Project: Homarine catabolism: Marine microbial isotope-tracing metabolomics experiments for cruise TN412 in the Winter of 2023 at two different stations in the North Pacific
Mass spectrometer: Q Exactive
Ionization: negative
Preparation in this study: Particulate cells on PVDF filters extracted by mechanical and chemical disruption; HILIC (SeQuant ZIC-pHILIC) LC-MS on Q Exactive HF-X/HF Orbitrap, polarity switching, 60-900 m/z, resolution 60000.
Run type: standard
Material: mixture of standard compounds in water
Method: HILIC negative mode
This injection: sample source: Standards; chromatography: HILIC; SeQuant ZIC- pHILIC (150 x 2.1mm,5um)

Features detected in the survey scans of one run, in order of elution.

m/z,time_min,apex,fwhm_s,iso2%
158.071,6.76,1.1e5,18,-
140.046,6.76,9.3e4,6,-
210.078,6.76,9.2e4,12,-
78.918,6.76,5.4e4,6,-
128.034,6.77,2.0e5,58,-
198.078,6.77,1.8e5,8,-
173.046,6.77,1.4e5,11,-
119.024,6.77,1.4e5,16,-
137.035,6.77,1.3e5,13,-
185.082,6.77,1.2e5,7,-
146.035,6.77,1.2e5,12,-
119.060,6.77,1.1e5,20,-
200.094,6.77,1.1e5,8,-
213.088,6.77,8.7e4,17,-
114.019,6.79,1.4e5,11,-
117.091,6.79,8.9e4,14,-
239.140,6.79,7.5e4,44,-
76.987,6.80,2.3e5,7,-
201.078,6.80,9.6e4,8,-
166.956,6.82,7.1e4,8,-
100.970,6.85,4.6e5,13,-
61.017,6.85,3.9e5,18,-
89.013,6.87,1.8e5,19,-
61.998,6.87,1.3e5,6,-
174.078,6.87,1.2e5,12,-
76.003,6.87,7.5e4,8,-
123.055,6.88,4.3e5,4,-
124.051,6.88,4.1e5,4,-
171.067,6.88,4.0e5,5,-
186.078,6.88,3.0e5,7,-
175.062,6.88,2.7e5,6,-
96.056,6.88,2.1e5,22,-
121.040,6.88,2.1e5,11,-
173.083,6.88,2.0e5,7,-
172.062,6.88,1.8e5,16,-
161.082,6.88,1.5e5,9,-
96.969,6.88,1.3e5,10,-
61.036,6.88,1.2e5,16,-
133.059,6.88,1.0e5,12,-
89.023,6.90,1.2e5,29,-
94.029,6.90,1.1e5,6,-
150.016,6.91,7.5e4,9,-
101.117,6.93,1.0e5,11,-
226.914,6.93,8.5e4,5,-
101.043,6.94,3.5e5,10,-
87.044,6.96,3.5e5,47,-
108.019,6.99,2.8e5,8,-
138.066,6.99,2.5e5,6,-
97.040,6.99,2.1e5,24,-
149.046,6.99,2.1e5,8,-
69.008,6.99,1.8e5,6,-
161.082,6.99,1.6e5,11,-
84.008,6.99,1.3e5,21,-
110.043,6.99,1.2e5,18,-
157.123,7.00,1.8e5,23,-
100.761,7.02,2.5e5,11,-
103.030,7.02,2.3e5,18,-
101.004,7.04,4.3e5,9,-
125.034,7.04,2.9e5,6,-
91.021,7.04,2.1e5,119,-
99.019,7.04,2.0e5,8,-
99.008,7.04,1.9e5,24,-
116.024,7.04,1.7e5,11,-
61.036,7.04,1.5e5,11,-
74.024,7.04,1.4e5,9,-
162.078,7.04,1.4e5,6,-
101.118,7.04,1.3e5,15,-
102.055,7.04,1.2e5,30,-
174.078,7.04,1.2e5,8,-
61.027,7.05,1.1e5,44,-
101.287,7.07,2.5e5,32,-
249.970,7.07,1.5e5,98,-
123.953,7.07,8.2e4,16,-
167.057,7.08,1.9e5,140,-
92.049,7.08,1.3e5,138,-
100.929,7.08,1.2e5,28,-
188.939,7.08,1.2e5,21,-
168.049,7.10,1.4e5,32,-
471.943,7.12,1.2e5,7,-
146.965,7.13,1.3e5,18,-
61.037,7.15,9.2e4,7,-
84.016,7.19,9.2e4,6,-
101.078,7.22,3.3e5,9,-
111.055,7.22,2.8e5,15,-
301.552,7.22,7.1e4,9,-
71.013,7.24,2.5e5,45,-
169.097,7.24,1.8e5,63,-
61.027,7.24,9.7e4,28,-
119.060,7.25,1.0e5,7,-
226.913,7.25,8.9e4,10,-
86.024,7.29,2.8e5,58,-
123.005,7.29,1.6e5,31,-
100.929,7.29,1.6e5,8,-
214.080,7.29,1.6e5,69,-
194.905,7.29,7.3e4,11,-
123.958,7.29,6.7e4,19,-
101.043,7.30,4.0e5,6,-
124.051,7.30,3.3e5,6,-
93.008,7.30,2.7e5,9,-
61.115,7.30,2.5e5,37,-
96.056,7.30,2.4e5,6,-
89.013,7.30,1.9e5,8,-
69.008,7.30,1.8e5,8,-
103.030,7.30,1.7e5,8,-
99.019,7.30,1.6e5,8,-
138.019,7.30,1.0e5,8,-
165.077,7.30,9.2e4,6,-
115.039,7.30,7.9e4,8,-
134.035,7.32,4.6e5,6,-
157.051,7.32,4.5e5,4,-
90.009,7.32,4.2e5,6,-
171.067,7.32,4.1e5,8,-
147.067,7.32,4.0e5,5,-
122.035,7.32,3.8e5,5,-
149.046,7.32,2.9e5,6,-
144.056,7.32,2.8e5,6,-
162.067,7.32,2.7e5,4,-
146.071,7.32,2.7e5,5,-
108.056,7.32,2.7e5,6,-
177.077,7.32,2.5e5,5,-
138.066,7.32,2.4e5,9,-
116.024,7.32,2.2e5,5,-
134.071,7.32,1.9e5,11,-
198.078,7.32,1.8e5,6,-
161.082,7.32,1.8e5,10,-
135.067,7.32,1.4e5,10,-
127.050,7.32,1.3e5,47,-
213.088,7.32,1.2e5,7,-
146.035,7.32,1.1e5,13,-
96.008,7.32,8.6e4,10,-
210.059,7.33,1.2e5,32,-
100.948,7.35,8.3e4,8,-
104.031,7.35,6.9e4,6,-
154.946,7.38,7.5e4,16,-
117.055,7.41,1.0e5,8,-
140.965,7.41,5.2e4,14,-
100.761,7.42,1.9e5,6,-
165.022,7.47,9.7e4,14,-
72.992,7.47,9.2e4,26,-
76.003,7.47,8.5e4,23,-
211.911,7.47,6.9e4,4,-
224.906,7.47,6.3e4,11,-
168.033,7.49,1.6e5,11,-
137.940,7.49,9.3e4,55,-
138.030,7.49,9.2e4,23,-
61.037,7.49,7.2e4,6,-
148.112,7.49,5.4e4,8,-
158.934,7.50,1.0e5,12,-
141.001,7.50,9.5e4,24,-
170.996,7.50,8.8e4,38,-
69.008,7.52,1.9e5,20,-
92.032,7.52,9.2e4,26,-
98.035,7.52,9.1e4,5,-
226.910,7.52,5.1e4,16,-
239.105,7.52,4.1e4,26,-
118.941,7.53,2.7e5,14,-
152.001,7.53,1.8e5,12,-
305.124,7.53,9.8e4,36,-
61.017,7.55,4.4e5,9,-
284.081,7.55,9.6e4,10,-
113.035,7.55,9.4e4,19,-
101.043,7.56,1.8e5,10,-
284.268,7.56,5.3e4,10,-
137.035,7.58,1.5e5,14,-
139.050,7.58,8.3e4,5,-
159.067,7.59,3.8e5,19,-
163.062,7.59,3.8e5,20,-
175.062,7.59,2.4e5,10,-
116.024,7.59,1.9e5,15,-
189.078,7.59,1.7e5,21,-
161.046,7.59,1.4e5,12,-
119.060,7.59,1.2e5,20,-
213.089,7.59,1.1e5,10,-
79.956,7.59,1.1e5,14,-
185.083,7.59,1.1e5,14,-
210.078,7.59,1.0e5,10,-
142.040,7.59,9.6e4,15,-
63.999,7.59,9.5e4,22,-
156.056,7.59,8.9e4,8,-
123.019,7.59,8.8e4,9,-
191.057,7.59,8.3e4,18,-
61.027,7.59,7.7e4,12,-
122.071,7.59,6.6e4,20,-
121.059,7.59,6.3e4,11,-
143.035,7.59,5.2e4,7,-
199.062,7.59,4.4e4,7,-
110.043,7.61,8.2e4,27,-
235.121,7.61,6.6e4,34,-
115.029,7.61,5.5e4,8,-
117.045,7.61,5.5e4,16,-
94.004,7.61,5.3e4,9,-
151.039,7.61,4.8e4,10,-
122.035,7.64,3.6e5,10,-
147.067,7.64,3.3e5,11,-
61.002,7.64,2.1e5,5,-
190.073,7.64,1.0e5,19,-
96.008,7.64,1.0e5,8,-
152.046,7.64,9.8e4,16,-
151.062,7.64,6.9e4,24,-
179.057,7.64,6.4e4,6,-
147.030,7.64,5.5e4,14,-
159.030,7.64,4.9e4,6,-
85.040,7.64,3.9e4,8,-
136.051,7.65,4.5e5,22,-
171.067,7.65,4.4e5,13,-
107.043,7.65,4.3e5,19,-
157.051,7.65,3.6e5,11,-
66.008,7.65,3.6e5,12,-
150.066,7.65,3.3e5,22,-
107.024,7.65,2.8e5,25,-
111.055,7.65,2.6e5,21,-
186.078,7.65,2.6e5,15,-
138.066,7.65,1.9e5,25,-
108.056,7.65,1.9e5,16,-
177.077,7.65,1.8e5,12,-
67.029,7.65,1.6e5,21,-
160.051,7.65,1.4e5,15,-
135.067,7.65,1.4e5,11,-
173.046,7.65,1.3e5,5,-
114.019,7.65,1.2e5,22,-
158.046,7.65,1.1e5,16,-
133.040,7.65,1.0e5,24,-
135.030,7.65,1.0e5,18,-
165.077,7.65,9.8e4,20,-
98.035,7.65,9.5e4,7,-
184.062,7.65,9.2e4,34,-
94.029,7.65,8.9e4,39,-
104.024,7.65,8.2e4,26,-
102.030,7.65,8.1e4,10,-
188.057,7.65,6.5e4,8,-
150.030,7.65,6.3e4,34,-
132.019,7.65,5.7e4,5,-
174.078,7.67,8.1e4,21,-
164.082,7.67,7.9e4,16,-
194.905,7.67,6.1e4,8,-
73.016,7.67,5.6e4,6,-
134.046,7.67,4.9e4,8,-
237.089,7.67,4.5e4,8,-
126.904,7.67,4.2e4,16,-
173.083,7.68,2.0e5,21,-
183.067,7.68,9.0e4,16,-
319.104,7.68,7.0e4,6,-
228.932,7.68,6.7e4,17,-
155.035,7.68,6.7e4,8,-
146.965,7.68,6.4e4,6,-
77.968,7.68,5.0e4,9,-
117.928,7.68,4.5e4,7,-
212.017,7.68,3.6e4,6,-
146.071,7.70,3.1e5,11,-
119.024,7.70,1.4e5,10,-
162.078,7.70,1.2e5,28,-
216.089,7.70,1.2e5,12,-
200.094,7.70,1.2e5,21,-
135.055,7.70,1.1e5,9,-
202.073,7.70,1.1e5,21,-
160.062,7.70,9.9e4,13,-
201.078,7.70,9.1e4,16,-
95.060,7.70,8.4e4,23,-
174.067,7.70,8.3e4,20,-
94.040,7.70,8.2e4,15,-
228.089,7.70,7.0e4,14,-
230.105,7.70,6.6e4,12,-
140.046,7.70,6.6e4,24,-
123.066,7.70,5.9e4,25,-
72.008,7.70,5.1e4,15,-
115.050,7.70,4.4e4,12,-
171.138,7.70,4.2e4,14,-
205.073,7.70,3.7e4,7,-
188.939,7.74,8.3e4,26,-
166.957,7.74,4.1e4,9,-
118.022,7.77,4.5e4,14,-
172.957,7.80,1.3e5,28,-
154.946,7.80,6.7e4,22,-
101.005,7.80,6.2e4,23,-
212.236,7.80,5.4e4,9,-
211.912,7.82,6.0e4,8,-
80.011,7.83,1.1e5,82,-
79.029,7.85,4.8e4,12,-
84.019,7.86,8.9e4,32,-
148.062,7.86,4.0e4,9,-
283.637,7.86,3.7e4,13,-
191.057,7.88,3.9e4,8,-
238.128,7.88,3.8e4,8,-
87.044,7.89,3.1e5,190,-
76.990,7.89,7.5e4,11,-
164.082,7.89,7.2e4,15,-
140.965,7.89,7.2e4,21,-
94.003,7.89,5.1e4,11,-
114.935,7.89,5.0e4,14,-
75.993,7.89,4.4e4,8,-
164.065,7.89,3.5e4,5,-
471.943,7.91,7.1e4,23,-
190.062,7.91,5.2e4,6,-
257.939,7.91,5.0e4,16,-
201.089,7.91,4.4e4,12,-
61.043,7.91,4.0e4,10,-
120.056,7.92,4.2e5,17,-
112.998,7.92,4.5e4,6,-
72.008,7.94,4.9e4,10,-
112.039,7.94,4.4e4,5,-
207.088,7.96,4.7e4,5,-
151.039,7.96,4.4e4,7,-
94.040,7.99,5.5e4,9,-
79.956,7.99,5.2e4,12,-
256.236,8.00,7.5e4,41,-
211.999,8.00,7.2e4,6,-
214.081,8.03,1.5e5,21,-
293.176,8.03,5.9e4,17,-
147.048,8.03,5.7e4,27,-
135.944,8.04,1.8e5,70,-
215.009,8.04,8.4e4,12,-
212.018,8.04,5.4e4,19,-
188.093,8.04,5.3e4,16,-
284.268,8.04,5.2e4,24,-
183.067,8.04,4.9e4,4,-
150.016,8.06,1.3e5,13,-
133.059,8.06,7.4e4,7,-
112.016,8.07,6.3e4,6,-
239.140,8.09,6.6e4,42,-
190.009,8.09,5.5e4,9,-
61.115,8.11,2.2e5,24,-
174.078,8.11,4.9e4,5,-
134.046,8.11,4.8e4,15,-
102.769,8.11,4.7e4,6,-
182.049,8.11,4.5e4,8,-
239.987,8.12,8.1e4,12,-
103.059,8.12,7.2e4,10,-
176.991,8.14,1.2e5,11,-
333.009,8.14,9.3e4,10,-
103.093,8.14,8.6e4,11,-
135.970,8.14,5.7e4,60,-
61.017,8.15,3.8e5,8,-
102.984,8.15,1.5e5,5,-
103.095,8.15,6.9e4,6,-
471.943,8.17,8.4e4,17,-
100.970,8.17,7.0e4,9,-
211.912,8.17,7.0e4,14,-
72.008,8.17,5.3e4,81,-
101.077,8.17,4.9e4,5,-
102.029,8.17,3.6e4,8,-
61.001,8.18,4.3e5,23,-
212.236,8.18,4.7e4,12,-
98.024,8.21,2.1e5,83,-
235.121,8.21,6.9e4,44,-
127.050,8.21,5.7e4,22,-
98.966,8.21,5.5e4,6,-
246.930,8.21,5.1e4,7,-
100.003,8.21,4.2e4,21,-
212.132,8.21,3.6e4,63,-
206.046,8.23,6.6e4,59,-
289.093,8.24,1.5e5,14,-
84.019,8.24,9.4e4,25,-
112.998,8.24,5.1e4,44,-
134.960,8.24,4.0e4,6,-
191.057,8.26,4.5e4,17,-
79.956,8.26,4.3e4,6,-
151.062,8.27,3.6e4,6,-
105.045,8.29,3.9e5,13,-
122.035,8.29,3.0e5,24,-
159.067,8.29,2.4e5,24,-
110.035,8.29,2.3e5,23,-
74.024,8.29,1.8e5,87,-
94.040,8.29,5.4e4,7,-
147.030,8.29,4.0e4,21,-
119.060,8.30,9.0e4,20,-
216.089,8.30,6.9e4,70,-
164.082,8.30,6.0e4,16,-
156.056,8.30,5.8e4,16,-
107.037,8.30,5.2e4,13,-
176.057,8.30,3.6e4,15,-
136.034,8.35,4.4e4,9,-
289.056,8.37,1.5e5,12,-
110.043,8.37,7.9e4,22,-
329.048,8.37,6.2e4,18,-
268.070,8.37,4.5e4,11,-
104.034,8.37,3.7e4,7,-
351.056,8.37,3.7e4,11,-
193.073,8.37,3.5e4,8,-
82.029,8.38,3.7e5,22,-
147.048,8.38,1.1e5,21,-
79.029,8.38,5.6e4,20,-
110.024,8.38,4.0e4,12,-
84.044,8.40,6.6e4,25,-
139.050,8.40,5.9e4,16,-
146.024,8.40,3.8e4,14,-
162.078,8.41,6.9e4,27,-
188.057,8.41,4.7e4,26,-
157.012,8.41,4.1e4,19,-
105.045,8.43,3.4e5,8,-
66.008,8.43,2.9e5,22,-
124.051,8.43,2.2e5,23,-
108.019,8.43,1.6e5,24,-
164.046,8.43,6.4e4,22,-
138.030,8.43,6.1e4,24,-
120.019,8.43,6.0e4,30,-
122.071,8.43,4.9e4,21,-
143.035,8.43,3.7e4,17,-
111.055,8.44,2.5e5,21,-
107.024,8.44,2.0e5,23,-
116.034,8.44,1.2e5,22,-
